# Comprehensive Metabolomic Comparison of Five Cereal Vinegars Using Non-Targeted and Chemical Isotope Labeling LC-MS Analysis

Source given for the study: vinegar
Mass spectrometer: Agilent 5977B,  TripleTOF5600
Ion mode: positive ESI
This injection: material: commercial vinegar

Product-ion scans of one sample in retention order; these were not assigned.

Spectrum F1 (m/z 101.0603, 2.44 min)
mz,intensity
61.0290,18
73.0271,10
101.0590,100

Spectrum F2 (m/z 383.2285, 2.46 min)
mz,intensity
70.0673,98
72.0823,7
86.0957,5
116.0715,40
143.1186,7
169.1322,100
187.1083,43
197.1273,61
213.1234,97
215.1385,5
221.0715,5
222.1653,9
268.1656,59
270.1132,6
286.1768,7
296.1589,11
365.1363,6
365.1504,9

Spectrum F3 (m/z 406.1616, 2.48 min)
mz,intensity
70.0679,8
86.0979,18
116.0768,7
128.0721,100
132.1039,22
160.0780,17
181.0936,10
186.1120,10
198.0796,11
203.1182,47
203.1374,35
211.1001,8
226.0950,7
229.1228,13
244.0991,17
388.1243,9
388.1551,14
406.1608,46

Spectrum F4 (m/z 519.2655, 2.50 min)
mz,intensity
116.0742,11
164.1067,19
194.1166,13
209.1292,34
230.1397,23
239.1393,23
257.1474,12
281.0608,8
292.1631,37
320.1620,100
322.1833,9
350.1714,20
368.1878,17
435.2233,95
465.2361,35
483.2550,8
501.2472,14
519.2712,35

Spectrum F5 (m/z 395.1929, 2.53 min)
mz,intensity
70.0682,16
72.0823,23
120.0802,50
127.0871,22
136.0750,12
141.1002,30
165.0669,10
165.1078,13
169.0977,27
186.1237,100
212.1028,11
213.0803,13
213.1222,30
214.1204,16
230.1171,10
276.1324,16
377.1664,15
395.1908,33

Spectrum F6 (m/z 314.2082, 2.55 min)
mz,intensity
55.0567,15
70.0665,36
72.0827,100
116.0710,54
171.1479,59
199.1448,14
215.1386,5

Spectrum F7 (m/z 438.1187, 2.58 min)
mz,intensity
126.9479,40
185.9593,100
186.9720,30
195.0747,32
197.9640,47
203.9731,35
246.0179,57
257.9814,57
276.1527,44
306.0381,61
306.0738,28
318.0032,63
354.1634,52
367.1229,66
367.1354,63
378.0635,66
420.1335,32
420.1860,34

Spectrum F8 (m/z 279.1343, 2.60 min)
mz,intensity
57.0744,3
65.0409,5
70.0669,34
93.0353,4
121.0271,10
133.0286,3
136.0713,3
147.0730,3
149.0227,100
183.0785,5
201.0447,6
279.1327,9

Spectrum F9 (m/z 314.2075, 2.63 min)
mz,intensity
55.0570,14
70.0670,33
72.0827,100
116.0709,59
171.1488,58
199.1450,18
215.1381,5

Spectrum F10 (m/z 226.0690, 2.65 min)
mz,intensity
71.0146,22
77.0436,29
79.0562,33
80.0607,18
86.0578,12
87.0465,25
113.0259,21
134.0629,15
141.0169,79
147.0714,24
154.0494,50
162.0496,42
162.1089,17
164.0676,26
181.9566,36
193.9969,56
210.0243,29
226.0656,100

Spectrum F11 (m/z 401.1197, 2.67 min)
mz,intensity
105.0701,5
138.0176,3
150.0193,35
187.1086,6
192.0657,16
303.1031,5
329.0778,100
347.0879,22
365.0959,9
383.1085,3

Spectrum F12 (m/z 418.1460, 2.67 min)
mz,intensity
150.0178,32
192.0640,18
303.0969,7
329.0775,100
347.0882,37
365.0973,23
383.1104,10
401.1238,5

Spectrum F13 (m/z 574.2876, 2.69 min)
mz,intensity
70.0666,11
105.0710,5
116.0701,5
122.0972,4
181.0977,3
213.1235,100
337.1497,4
338.1409,18
453.2013,32

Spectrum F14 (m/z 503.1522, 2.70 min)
mz,intensity
60.0487,5
120.0825,16
158.0415,7
166.0854,51
172.0397,14
186.0432,11
190.0534,10
204.0504,27
207.1084,22
208.0627,25
229.1557,15
230.1575,8
232.0434,11
253.1176,100
253.1600,6
273.0919,11
341.1018,22
503.1538,9

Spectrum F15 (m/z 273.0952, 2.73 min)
mz,intensity
70.0671,52
72.0833,8
85.0743,4
91.0552,6
116.0753,3
155.0675,3
168.0863,5
171.0334,5
171.1128,5
174.1121,34
176.1252,5
185.0893,20
187.0956,4
201.0925,5
227.1336,5
245.1303,4
255.1308,18
273.0943,100

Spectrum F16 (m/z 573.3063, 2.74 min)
mz,intensity
70.0671,43
116.0735,22
191.0829,20
200.1297,20
208.1134,28
209.1023,22
226.1202,36
227.1031,61
229.1569,35
244.1226,23
244.1442,16
293.1154,33
320.1180,18
337.1516,100
363.1494,15
443.1163,19
452.2189,71
555.1956,29

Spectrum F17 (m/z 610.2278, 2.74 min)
mz,intensity
132.1068,13
133.0323,14
141.0646,17
150.0587,22
159.0779,42
187.0696,37
229.1541,28
241.0907,15
318.1666,100
334.1347,15
375.1358,14
382.1638,13
411.1540,56
429.1396,15
429.1711,16
574.2158,24
592.2150,24
610.2365,41

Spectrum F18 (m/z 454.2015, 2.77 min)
mz,intensity
70.0672,52
71.0699,13
116.0723,13
130.0475,7
147.0769,18
183.1455,6
213.1227,89
214.1239,100
227.1035,10
228.1016,6
229.1508,8
229.1620,9
230.1575,7
244.1271,58
255.1011,6
338.1279,6
436.1782,6
436.2119,7

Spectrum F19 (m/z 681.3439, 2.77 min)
mz,intensity
70.0676,8
116.0703,4
213.1250,19
229.1560,100
338.1370,3
358.1892,3
453.2012,14
491.1446,17

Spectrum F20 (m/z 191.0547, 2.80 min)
mz,intensity
55.0203,48
56.9680,3
73.0312,85
79.0528,4
86.0981,12
98.9751,13
101.0219,100
155.0368,22

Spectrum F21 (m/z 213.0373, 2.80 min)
mz,intensity
70.0685,45
72.0859,24
80.0535,4
115.0556,38
135.0835,11
140.0518,77
142.0696,17
149.0621,6
149.1034,34
167.0628,75
167.1239,18
168.0657,12
168.0748,6
169.0788,100
195.0947,26
213.0395,61

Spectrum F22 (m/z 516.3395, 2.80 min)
mz,intensity
70.0660,17
72.0823,12
143.1160,35
171.1121,40
229.0828,5
229.1537,100
242.0918,3
288.1871,15
288.2028,5
498.2523,3

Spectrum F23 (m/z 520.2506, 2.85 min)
mz,intensity
164.1074,20
196.1318,9
212.1233,9
215.1434,12
230.1406,32
239.1386,14
293.1492,47
321.1443,55
323.1557,28
351.1487,17
369.1610,13
369.1773,9
436.2085,100
466.2050,11
466.2255,18
484.2354,15
502.2266,22
520.2496,32

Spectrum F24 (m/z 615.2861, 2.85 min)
mz,intensity
136.0758,14
157.1304,10
165.0570,12
182.0806,36
185.1232,7
185.1346,7
199.1447,7
223.1066,19
229.1501,7
251.1056,20
269.1148,100
272.1642,20
322.1376,11
387.1905,7
387.2238,8
435.2153,21
453.2319,83
615.2937,74

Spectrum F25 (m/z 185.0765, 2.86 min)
mz,intensity
60.9625,10
67.0533,10
69.0715,16
70.0638,5
72.0869,11
82.0571,17
83.0622,100
93.0482,12
110.0736,96
156.0815,24

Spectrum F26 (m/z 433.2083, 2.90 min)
mz,intensity
70.0665,100
86.0951,24
127.0864,89
155.0816,87
167.1154,8
179.1237,10
187.1121,36
193.0986,11
200.1399,8
213.1192,28
215.1036,30
224.1448,9
252.1281,18
271.0799,8
279.1367,68
301.1326,10
376.1860,23
387.2042,28

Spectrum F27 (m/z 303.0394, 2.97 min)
mz,intensity
72.0832,4
98.0581,9
98.9761,100
143.0013,37
144.0849,5
158.0805,4
158.9958,16
170.9953,38
183.0857,5
188.0648,6
190.0849,14
202.0710,12
211.0844,7
215.0246,8
215.0912,4
217.0971,58
229.0921,8
231.0129,11

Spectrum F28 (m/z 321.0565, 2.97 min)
mz,intensity
56.9671,9
70.0651,7
98.9771,18
112.9911,11
125.0716,32
143.0000,14
160.9909,5
162.0706,6
166.0855,4
170.9850,5
170.9974,5
188.9868,26
199.0512,100
203.1214,7
207.9977,7
231.0276,16
249.0084,20
275.1570,8

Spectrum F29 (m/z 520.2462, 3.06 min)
mz,intensity
86.0954,17
120.0826,23
132.0999,35
143.1199,20
189.1213,62
226.1166,25
227.1078,24
230.1407,24
260.1556,100
267.1368,29
293.1531,19
321.1495,34
404.1848,23
405.1982,33
436.2162,31
484.2297,18
502.1930,31
520.2500,30

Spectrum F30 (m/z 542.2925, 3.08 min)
mz,intensity
70.0668,7
127.0866,3
147.0789,4
155.0796,10
166.0856,3
204.0954,3
212.1033,9
243.1081,3
261.1182,6
267.1353,16
269.1277,8
340.1693,5
358.1723,100
542.2894,29

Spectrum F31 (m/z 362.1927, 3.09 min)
mz,intensity
72.0459,12
72.0825,31
84.0482,7
118.0496,47
140.0690,15
145.0612,22
150.0546,6
167.0871,5
172.1045,5
185.0915,8
186.0928,5
199.0543,8
201.1232,6
217.1177,100
233.1492,10
245.1118,19
344.1258,7
362.1953,5

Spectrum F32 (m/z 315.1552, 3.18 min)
mz,intensity
86.0980,19
97.0259,12
108.0443,14
111.0447,7
115.0531,8
138.0553,39
166.0506,14
170.0779,8
171.1111,56
214.0758,10
221.1277,26
225.1378,16
229.0962,100
255.1079,10
269.1254,13
269.1471,33
279.1322,52
297.1551,20

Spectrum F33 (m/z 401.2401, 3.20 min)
mz,intensity
70.0670,41
74.0627,3
86.0987,8
101.0707,5
142.1227,6
143.1174,5
187.1075,100
187.1405,26
231.0938,3

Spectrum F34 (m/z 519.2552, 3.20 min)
mz,intensity
70.0690,15
116.0679,16
120.0813,86
165.1027,48
226.1183,48
227.1056,70
240.0992,15
242.0789,29
244.1311,45
276.1337,85
293.1621,13
294.1378,28
357.0878,14
376.1852,13
387.1607,18
404.1915,85
501.2130,21
519.2505,100

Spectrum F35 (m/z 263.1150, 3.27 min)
mz,intensity
55.0569,28
56.9431,11
56.9682,67
73.0654,58
100.9904,57
110.0130,20
110.9753,31
128.9857,100
129.0226,24
144.9582,20
145.0180,15
173.0105,83
173.0509,12
201.0048,22
202.0329,11
219.0172,55
219.0591,18
245.1141,12

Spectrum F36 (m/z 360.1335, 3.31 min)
mz,intensity
69.0710,5
86.0968,69
97.9923,14
138.0213,19
144.1004,19
152.0376,29
154.0529,20
156.0298,5
198.0439,100
199.1786,53
216.0569,6
227.1730,15
243.1660,5
247.1212,8
288.0761,16
288.1090,8
342.1875,10
360.1312,31

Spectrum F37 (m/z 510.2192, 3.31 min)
mz,intensity
72.0826,42
136.0787,15
156.0746,15
173.0583,27
182.0830,28
193.0994,22
226.1212,19
239.1036,35
244.1248,40
272.1271,18
301.1477,10
301.1678,12
329.1421,13
351.1124,19
438.2153,11
492.1883,11
492.2116,10
510.2212,100

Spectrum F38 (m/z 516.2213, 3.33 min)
mz,intensity
138.0233,4
152.0380,9
154.0546,7
187.1102,3
198.0425,67
216.0481,7
229.0894,4
269.1180,11
357.1325,100

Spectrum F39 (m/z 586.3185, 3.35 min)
mz,intensity
157.1325,28
185.1257,28
187.1077,68
198.0847,11
216.0941,17
267.0960,20
268.1614,15
301.1552,26
337.1824,13
354.2040,13
355.1995,12
382.2083,35
383.1935,14
385.1566,18
400.2188,32
402.1989,17
568.3057,14
586.3235,100

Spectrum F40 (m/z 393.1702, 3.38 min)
mz,intensity
104.0524,7
130.0512,5
144.0646,18
146.0655,7
150.0911,29
164.1051,6
180.1029,8
182.1180,6
192.0680,12
198.1129,11
210.1130,12
216.1241,25
231.1696,8
309.1817,100
339.1936,22
357.2028,35
375.2130,10
393.1704,6

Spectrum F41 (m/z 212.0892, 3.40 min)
mz,intensity
55.0589,7
66.0366,7
69.0696,15
92.0563,4
113.0183,32
121.0667,5
122.0306,20
124.0484,20
136.0743,21
138.0852,38
150.0354,6
166.0903,53
168.0679,24
194.0483,6
212.0926,100

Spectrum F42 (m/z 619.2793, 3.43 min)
mz,intensity
134.0459,92
135.0479,25
197.1289,100
198.1317,63
261.1212,40
262.1341,28
267.0686,30
321.0952,22
358.1595,60
359.1159,23
359.1621,68
428.1530,25
430.2667,42
457.1461,18
527.1695,23
527.1890,51
583.2151,25
601.1709,28

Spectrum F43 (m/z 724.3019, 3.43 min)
mz,intensity
230.0762,6
247.1053,9
284.0900,6
314.0829,8
332.1031,7
339.1683,5
341.1844,6
349.1373,4
364.1269,5
367.1512,100
379.1941,8
381.1456,6
409.2408,13
464.1620,16
464.2055,6
464.2372,7
488.1610,4
706.3074,6

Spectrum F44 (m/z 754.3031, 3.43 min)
mz,intensity
305.0853,6
328.2086,3
330.0324,5
352.1153,4
381.1608,5
396.0929,10
396.1829,6
397.1097,6
422.1599,19
439.2254,4
448.1789,8
448.1983,9
476.1686,7
494.1924,100
494.2243,4
526.1412,7
526.2432,3
656.2236,4

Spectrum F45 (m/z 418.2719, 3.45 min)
mz,intensity
72.0829,45
86.0982,27
144.1010,100
145.1016,17
156.0330,16
165.0671,13
174.0449,16
181.1064,14
185.1640,22
186.1137,20
186.1637,24
190.1046,50
214.1034,17
214.1621,18
217.1586,17
372.1441,22
400.1249,15
400.1941,20

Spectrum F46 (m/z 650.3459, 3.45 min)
mz,intensity
126.0562,9
204.0841,13
214.1164,15
215.1238,14
233.1500,8
327.2045,9
328.2002,19
347.1902,6
390.1672,9
418.2067,16
429.2422,9
446.2699,7
530.2794,6
531.2882,12
566.2673,9
596.2692,7
632.2813,21
650.3417,100

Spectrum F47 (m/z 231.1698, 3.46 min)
mz,intensity
55.0575,49
56.0521,4
57.0601,8
72.0826,100
86.0976,11
132.1028,6

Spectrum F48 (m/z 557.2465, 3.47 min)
mz,intensity
70.0673,12
89.0710,5
166.0501,6
183.0759,15
200.1024,41
207.1120,3
242.1110,4
245.1120,100
253.1147,7
313.1830,12
358.1965,16
377.1832,4
395.1936,5

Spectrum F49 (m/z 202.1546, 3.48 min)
mz,intensity
55.0589,5
70.0675,100
71.0500,5
73.0649,4
74.0250,4
84.0453,16
112.0903,3
130.0489,3
130.0868,6
202.1533,14

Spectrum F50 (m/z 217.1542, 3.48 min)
mz,intensity
55.0567,9
55.0627,6
56.0153,4
56.0541,7
69.0354,20
69.0719,12
73.0667,6
83.0512,7
86.0624,13
86.0917,6
86.0993,13
98.0614,52
98.9763,4
112.0778,7
125.0966,36
132.1001,8
154.1252,100
200.1269,78

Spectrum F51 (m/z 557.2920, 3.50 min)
mz,intensity
70.0663,10
89.0698,5
166.0493,9
183.0762,15
200.1016,45
245.1124,100
313.1848,18
317.1297,3
358.1988,18
395.1936,3
557.2935,29

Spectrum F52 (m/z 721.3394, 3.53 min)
mz,intensity
70.0660,9
212.0989,8
226.1226,7
231.1768,5
279.1323,100
316.1941,14
317.1999,6
320.1260,10
461.1924,5
518.2097,49
518.2350,36
721.3458,38

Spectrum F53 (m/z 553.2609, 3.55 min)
mz,intensity
72.0819,19
136.0773,20
165.0555,20
182.0823,29
239.1014,15
258.1443,17
296.1253,27
315.1675,27
326.1824,15
341.1839,23
354.1747,15
372.1758,16
381.1978,14
395.2008,13
469.2012,16
469.2191,14
535.2608,16
553.2662,100

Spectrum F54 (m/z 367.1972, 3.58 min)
mz,intensity
86.0979,27
93.0428,8
99.0448,11
110.0704,58
120.0759,6
138.0538,6
153.1122,4
156.0751,100
166.1250,14
184.1385,7
187.1217,4
220.1607,4
236.0807,4
264.1676,12
289.1212,3
349.1616,4
349.1800,23
367.1950,45

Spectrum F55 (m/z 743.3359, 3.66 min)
mz,intensity
70.0687,5
147.0770,8
227.1069,7
233.1297,22
240.0951,5
244.1296,100
261.1288,3
337.1511,11
472.2062,4
472.2270,4
500.2124,9
500.2374,4
504.2410,45
725.2980,9
743.3325,83

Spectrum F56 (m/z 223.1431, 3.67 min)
mz,intensity
73.0490,5
80.0520,12
108.0479,6
118.9984,7
122.0950,10
126.0924,5
128.1073,7
133.0141,13
160.9520,7
162.9690,10
163.1241,4
164.9843,10
175.9803,6
189.0198,6
191.0012,91
195.1506,5
207.0319,100
209.0099,6

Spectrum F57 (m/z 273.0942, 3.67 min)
mz,intensity
70.0653,7
155.0659,8
157.0749,4
170.0817,7
174.1092,4
182.0581,9
183.0840,10
185.0735,29
198.0777,4
199.0921,16
200.0695,4
200.0989,9
209.0626,4
209.0851,4
227.0831,39
255.0656,9
255.0961,11
273.0937,100

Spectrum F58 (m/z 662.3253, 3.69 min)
mz,intensity
110.0735,2
156.0767,8
166.0873,3
200.1349,3
207.1017,2
208.1049,2
209.0951,5
227.1129,6
323.1313,13
391.1906,2
391.2075,2
408.2254,13
436.2164,9
454.2325,1
507.2563,5
644.3571,1
660.2085,2
662.3264,100

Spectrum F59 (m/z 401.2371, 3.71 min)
mz,intensity
70.0675,30
72.0829,22
86.0991,13
110.0722,19
116.0706,31
142.1233,14
171.1499,17
187.1081,29
187.1436,100
215.1402,62
225.1740,8
264.1441,9
286.1747,13
288.2064,7
292.1381,21
302.1656,20
361.2029,13
389.1951,30

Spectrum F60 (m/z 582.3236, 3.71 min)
mz,intensity
70.0676,11
115.0879,5
130.0490,2
147.0801,5
198.1228,10
210.1160,4
226.1181,66
227.1002,6
240.0923,3
244.1276,56
321.1972,5
338.1383,3
339.2002,45
357.2051,14
368.1702,3
564.2281,5
565.3021,4
582.3208,100
